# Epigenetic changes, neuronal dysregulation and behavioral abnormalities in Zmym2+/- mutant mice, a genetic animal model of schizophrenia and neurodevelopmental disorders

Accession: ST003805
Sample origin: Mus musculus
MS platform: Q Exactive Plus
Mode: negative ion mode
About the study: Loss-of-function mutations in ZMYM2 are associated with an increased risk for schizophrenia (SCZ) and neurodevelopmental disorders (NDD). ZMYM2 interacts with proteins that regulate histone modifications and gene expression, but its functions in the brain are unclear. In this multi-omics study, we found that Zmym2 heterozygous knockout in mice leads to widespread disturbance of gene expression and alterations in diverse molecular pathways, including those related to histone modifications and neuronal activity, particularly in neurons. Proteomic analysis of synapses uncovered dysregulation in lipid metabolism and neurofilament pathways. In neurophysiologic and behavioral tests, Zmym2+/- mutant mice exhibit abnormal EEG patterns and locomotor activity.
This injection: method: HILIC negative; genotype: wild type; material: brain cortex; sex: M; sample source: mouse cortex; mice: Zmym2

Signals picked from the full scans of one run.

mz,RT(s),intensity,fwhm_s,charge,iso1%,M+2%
199.073,243,2.6e5,5,-,-,-
95.997,243,1.9e5,4,-,-,-
336.121,243,1.4e5,4,1,18,-
130.087,243,3.0e5,6,-,-,-
123.992,243,1.2e6,1,-,-,-
323.092,243,1.2e5,6,-,-,-
173.009,244,9.5e5,14,-,-,-
189.013,244,6.8e5,5,1,3,-
128.035,244,5.8e5,2,-,-,-
72.009,244,4.7e5,2,-,-,-
105.039,244,4.7e5,6,-,-,-
101.024,244,4.4e5,1,-,-,-
134.046,244,1.6e5,5,-,-,-
122.976,244,2.6e5,11,-,-,-
142.999,244,2.4e5,9,-,-,-
161.994,244,2.0e5,7,-,-,-
280.104,244,1.6e5,6,1,16,-
272.087,244,1.5e5,6,-,-,-
186.039,244,5.5e5,8,-,-,-
154.062,244,3.9e5,8,-,-,-
173.057,244,2.7e5,4,-,-,-
127.051,244,1.5e5,9,-,-,-
124.999,244,1.3e6,1,-,-,-
137.036,245,1.5e5,4,-,-,-
102.056,245,9.3e5,3,-,-,-
146.966,245,8.8e5,13,-,-,-
334.126,245,3.5e5,6,-,-,-
179.056,245,2.5e5,26,-,-,-
73.030,245,3.1e5,5,-,-,-
105.019,246,1.0e6,2,-,-,-
103.004,246,5.2e5,2,-,-,-
128.035,246,3.1e5,5,-,-,-
106.981,246,1.2e5,4,-,-,-
136.937,246,1.3e5,2,-,-,-
76.970,247,7.8e5,2,-,-,-
94.981,247,6.3e5,4,-,-,-
211.002,247,2.9e5,4,-,-,-
124.007,247,8.3e5,2,-,-,-
97.988,247,5.2e5,2,-,-,-
142.999,248,2.0e5,7,-,-,-
